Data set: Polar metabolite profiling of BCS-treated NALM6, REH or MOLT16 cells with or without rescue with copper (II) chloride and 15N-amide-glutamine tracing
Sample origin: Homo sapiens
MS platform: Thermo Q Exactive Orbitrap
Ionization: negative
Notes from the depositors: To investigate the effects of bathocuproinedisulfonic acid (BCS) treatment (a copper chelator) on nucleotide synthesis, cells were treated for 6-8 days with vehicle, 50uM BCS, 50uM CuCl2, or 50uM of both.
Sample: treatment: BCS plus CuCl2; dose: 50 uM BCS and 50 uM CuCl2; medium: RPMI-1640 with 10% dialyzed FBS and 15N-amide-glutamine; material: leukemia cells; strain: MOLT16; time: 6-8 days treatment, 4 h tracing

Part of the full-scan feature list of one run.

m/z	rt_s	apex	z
127.969	222	5.0e5	-
233.977	222	3.7e5	-
341.100	222	3.6e5	-
124.000	224	1.5e6	-
185.962	224	1.5e6	-
152.997	224	6.3e5	-
220.019	224	6.1e5	-
84.976	224	5.3e5	-
339.084	224	3.8e5	-
263.955	224	3.1e5	-
286.920	224	3.1e5	-
96.978	224	2.7e5	-
111.996	225	2.0e6	-
113.962	225	7.9e5	-
521.968	225	4.5e5	-
108.996	225	4.1e5	-
136.991	225	4.1e5	-
230.963	225	3.7e5	-
394.763	226	1.1e6	-
106.997	227	2.0e6	-
257.876	227	1.6e6	1
200.957	227	1.3e6	-
302.967	227	1.0e6	-
825.910	227	9.0e5	-
144.960	227	7.6e5	-
306.846	227	3.3e5	-
247.978	227	3.3e5	-
306.967	228	1.4e6	-
261.990	228	6.6e5	-
335.948	228	5.0e5	-
395.175	229	2.2e6	-
255.063	230	1.0e6	-
259.095	230	6.4e5	-
244.008	230	4.3e5	-
167.990	231	1.7e6	-
335.017	231	1.3e6	-
812.920	231	1.3e6	-
141.987	231	1.1e6	-
231.955	231	8.2e5	-
257.939	231	6.8e5	-
290.958	231	6.4e5	-
260.003	231	5.3e5	-
80.980	231	4.7e5	-
824.909	232	1.9e6	-
153.989	232	1.6e6	-
339.962	232	1.5e6	-
233.977	232	1.4e6	-
262.983	232	1.3e6	-
258.012	232	1.0e6	-
383.951	232	6.6e5	-
258.021	234	7.0e5	-
262.979	234	5.7e5	-
618.956	235	1.1e6	-
138.993	235	1.8e6	-
141.957	235	1.3e6	-
173.008	235	1.2e6	-
218.991	235	9.4e5	-
291.950	235	7.3e5	-
259.967	235	7.3e5	-
243.991	235	6.4e5	-
207.983	237	1.6e6	-
87.997	237	1.6e6	-
126.988	237	1.1e6	-
129.032	238	2.1e6	-
168.047	238	2.0e6	-
175.983	238	1.8e6	-
277.990	238	1.8e6	-
176.985	238	1.7e6	-
257.943	238	9.5e5	-
78.906	238	8.5e5	-
229.895	238	8.5e5	-
229.976	240	1.8e6	-
87.996	240	1.5e6	-
306.845	240	1.3e6	-
259.965	240	9.4e5	-
236.969	240	9.0e5	-
302.015	240	8.3e5	-
167.006	241	1.9e6	-
159.986	241	1.2e6	-
263.972	241	1.1e6	-
310.978	241	8.5e5	-
88.107	241	7.0e5	-
202.988	243	2.4e6	-
307.004	243	2.3e6	-
261.959	243	1.9e6	-
229.999	243	1.5e6	-
127.973	243	1.3e6	-
108.005	243	1.1e6	-
262.978	243	1.1e6	-
98.992	243	9.4e5	-
87.997	244	2.0e6	-
257.940	244	1.9e6	-
258.026	244	1.6e6	-
139.031	244	1.5e6	-
153.041	244	1.1e6	-
396.177	244	7.7e5	-
460.906	244	7.5e5	-
618.956	245	6.0e5	-
229.975	245	1.8e6	-
151.995	245	1.3e6	-
218.991	245	1.1e6	-
147.016	247	1.3e6	-
199.992	247	1.1e6	-
207.983	248	2.4e6	-
154.996	248	1.8e6	-
257.936	248	1.6e6	-
200.984	248	1.5e6	-
339.961	248	1.3e6	-
258.875	248	1.1e6	-
274.001	248	9.3e5	-
139.031	250	2.2e6	-
260.093	250	1.0e6	-
243.991	250	9.6e5	-
246.970	250	8.9e5	-
128.966	251	1.5e6	-
259.095	253	1.6e6	-
310.978	253	1.5e6	-
170.993	253	1.3e6	-
259.870	253	1.1e6	-
263.972	254	1.4e6	-
126.988	254	2.0e6	-
309.994	254	1.6e6	-
258.016	254	1.3e6	-
275.012	254	1.2e6	-
257.952	256	2.2e6	-
416.948	256	1.8e6	-
198.015	256	1.8e6	-
395.015	256	1.6e6	-
259.964	256	1.6e6	-
306.846	256	1.5e6	-
259.966	256	1.5e6	-
422.998	256	1.3e6	-
260.097	256	1.1e6	-
259.875	256	1.0e6	-
307.127	257	1.6e6	-
394.764	258	2.4e6	-
277.990	258	2.2e6	-
178.989	258	1.4e6	-
230.080	258	1.3e6	-
394.924	260	1.8e6	-
259.998	260	9.5e5	-
394.885	260	7.1e5	-
167.006	260	1.9e6	-
823.914	260	1.8e6	-
230.996	260	1.3e6	-
200.985	261	2.2e6	-
321.985	261	2.2e6	-
286.972	261	1.6e6	-
258.016	261	1.6e6	-
306.843	262	1.5e6	-
233.978	263	2.1e6	-
227.011	263	1.4e6	-
108.005	263	1.1e6	-
307.001	264	2.1e6	-
259.999	264	9.3e5	-
88.106	264	1.6e6	-
259.095	264	1.6e6	-
246.970	264	1.5e6	-
230.079	264	1.2e6	-
244.008	264	9.2e5	-
139.030	266	2.4e6	-
175.983	266	2.2e6	-
307.128	266	1.4e6	-
154.049	266	1.3e6	-
394.916	266	1.3e6	-
257.948	266	1.1e6	-
153.990	267	2.4e6	-
259.031	267	2.0e6	-
178.988	267	1.9e6	-
364.992	267	1.2e6	-
257.952	269	2.3e6	-
141.987	269	1.9e6	-
176.019	269	1.7e6	-
258.874	270	2.1e6	-
274.001	270	1.3e6	-
176.985	271	2.4e6	-
244.008	271	1.3e6	-
218.991	273	1.7e6	-
229.895	273	1.5e6	-
302.015	273	1.5e6	-
306.843	274	1.9e6	-
258.021	274	1.9e6	-
230.996	274	1.7e6	-
394.885	274	1.3e6	-
157.013	274	1.2e6	-
395.039	274	1.2e6	-
394.924	275	2.1e6	-
243.991	276	2.2e6	-
275.013	276	2.0e6	-
167.006	276	1.8e6	-
205.983	276	1.7e6	-
395.015	276	1.6e6	-
230.081	276	1.3e6	-
395.759	276	1.1e6	-
259.964	277	1.4e6	-
140.992	279	2.0e6	-
263.972	279	1.7e6	-
274.001	280	1.7e6	-
259.095	282	2.0e6	-
200.985	282	2.0e6	-
259.967	282	1.7e6	-
396.176	282	1.5e6	-
260.094	283	1.6e6	-
812.921	284	2.1e6	-
307.129	284	1.9e6	-
129.021	284	1.8e6	-
259.873	284	1.5e6	-
310.978	284	1.3e6	-
395.015	286	1.6e6	-
108.005	286	2.1e6	-
263.972	286	1.8e6	-
88.107	287	2.3e6	-
178.988	287	1.8e6	-
147.016	287	1.6e6	-
261.221	288	1.0e6	-
429.936	288	7.9e5	-
335.017	289	1.4e6	-
306.842	290	1.9e6	-
258.874	290	1.9e6	-
395.054	290	2.0e6	-
205.983	290	1.9e6	-
257.933	290	1.9e6	-
197.007	290	1.7e6	-
275.013	290	1.2e6	-
198.987	292	2.2e6	-
78.906	292	1.5e6	-
259.096	293	1.8e6	-
310.978	293	1.3e6	-
139.031	293	2.4e6	-
307.128	293	2.1e6	-
247.978	293	2.0e6	-
201.997	293	1.8e6	-
230.996	293	1.1e6	-
306.971	294	2.0e6	-
260.092	294	1.6e6	-
396.176	294	9.1e5	-
258.186	294	7.5e5	-
258.873	295	1.4e6	-
229.999	296	2.1e6	-
138.970	296	2.0e6	-
306.845	297	2.0e6	-
394.886	297	1.6e6	-
274.001	297	1.5e6	-
229.896	297	1.2e6	-
257.940	299	1.9e6	-
257.952	299	2.4e6	-
78.906	299	1.7e6	-
306.957	299	1.3e6	-
153.990	300	2.2e6	-
259.967	300	2.0e6	-
259.964	300	1.4e6	-
302.015	300	1.1e6	-
394.916	302	1.6e6	-
230.996	302	1.5e6	-
275.013	302	1.3e6	-
395.016	303	2.0e6	-
307.001	304	2.1e6	-
395.760	305	1.5e6	-
257.956	306	2.3e6	-
307.129	306	2.0e6	-
258.012	308	2.1e6	-
227.012	308	1.7e6	-
263.972	309	6.9e5	-
178.988	309	2.3e6	-
139.031	309	2.3e6	-
306.843	309	1.9e6	-
175.983	309	1.8e6	-
230.977	310	1.5e6	-
243.991	312	2.0e6	-
247.978	312	1.7e6	-
146.009	312	1.5e6	-
76.748	312	1.5e6	-
259.963	313	1.4e6	-
259.867	314	1.2e6	-
227.012	315	1.9e6	-
396.177	315	1.7e6	-
395.759	315	1.3e6	-
395.947	316	1.6e6	-
259.965	316	1.8e6	-
395.046	318	2.2e6	-
257.944	318	2.1e6	-
126.970	318	2.1e6	-
259.873	318	1.7e6	-
395.022	318	1.6e6	-
286.972	319	1.9e6	-
259.966	319	1.5e6	-
218.991	321	2.3e6	-
141.987	321	1.7e6	-
260.090	321	1.5e6	-
305.979	323	1.9e6	-
261.222	323	1.1e6	-
258.875	325	2.2e6	-
200.985	325	2.1e6	-
309.994	325	2.0e6	-
153.948	326	1.7e6	-
233.978	326	1.7e6	-
310.978	328	1.5e6	-
230.996	328	1.4e6	-
236.969	328	1.2e6	-
155.978	329	2.4e6	-
306.843	329	2.2e6	-
286.972	329	1.8e6	-
260.093	329	1.6e6	-
244.008	329	1.2e6	-
396.751	329	1.1e6	-
243.991	331	2.3e6	-
88.108	331	2.0e6	-
78.906	331	1.9e6	-
173.008	332	2.4e6	-
259.870	332	1.8e6	-
154.050	332	1.6e6	-
246.986	334	2.0e6	-
302.014	334	1.4e6	-
197.007	335	2.3e6	-
263.972	335	2.2e6	-
219.984	335	1.8e6	-
141.987	335	1.6e6	-
260.096	335	1.6e6	-
168.047	338	2.4e6	-
82.996	338	2.3e6	-
396.935	338	2.0e6	-
259.096	338	1.8e6	-
230.996	338	1.3e6	-
259.966	339	1.4e6	-
140.992	339	2.2e6	-
148.996	339	2.2e6	-
307.129	339	2.1e6	-
395.755	340	1.3e6	-
218.991	341	2.0e6	-
241.975	341	1.8e6	-
258.873	341	1.7e6	-
259.998	342	9.4e5	-
138.944	342	2.1e6	-
201.997	342	1.7e6	-
247.978	342	1.5e6	-
244.008	342	1.2e6	-
306.843	344	2.2e6	-
286.972	344	1.5e6	-
263.972	344	1.5e6	-
310.978	344	1.1e6	-
262.978	344	9.8e5	-
215.988	345	2.3e6	-
257.948	345	2.1e6	-
157.013	345	1.9e6	-
395.016	346	1.2e6	-
382.966	347	1.8e6	-
307.131	347	1.6e6	-
258.025	347	1.2e6	-
299.035	347	9.9e5	-
262.983	348	2.0e6	-
126.988	348	1.8e6	-
139.025	348	1.8e6	-
126.970	348	1.6e6	-
291.975	348	1.5e6	-
302.015	348	8.1e5	-
87.997	349	2.0e6	-
307.127	351	8.8e5	-
274.001	351	1.9e6	-
108.005	351	1.7e6	-
428.933	351	1.2e6	-
379.979	351	1.1e6	-
255.234	352	1.3e6	-
286.920	352	1.2e6	-
233.987	352	1.1e6	-
247.978	352	7.2e5	-
257.952	352	7.1e5	-
244.008	352	5.9e5	-
394.766	354	1.4e6	-
197.978	354	1.8e6	-
198.987	354	9.6e5	-
138.970	354	9.5e5	-
88.106	354	6.9e5	-
427.941	355	1.5e6	-
140.992	355	1.2e6	-
202.015	355	8.9e5	-
87.997	357	1.7e6	-
123.017	357	1.6e6	-
183.001	357	1.3e6	-
176.985	357	1.2e6	-
258.025	357	8.6e5	-
396.175	357	6.5e5	-
395.181	358	1.9e6	-
394.908	358	7.3e5	-
228.009	358	3.5e5	-
153.990	358	1.2e6	-
128.037	358	1.1e6	-
378.970	358	6.8e5	-
230.080	358	5.5e5	-
178.988	360	6.8e5	-
230.010	360	6.5e5	-
245.977	360	4.3e5	-
87.997	361	1.7e6	-
593.983	361	9.2e5	-
307.131	361	6.7e5	-
76.748	361	6.5e5	-
246.006	362	5.9e5	-
258.016	362	3.7e5	-
306.967	363	1.9e6	-
261.975	363	1.7e6	-
82.996	363	8.0e5	-
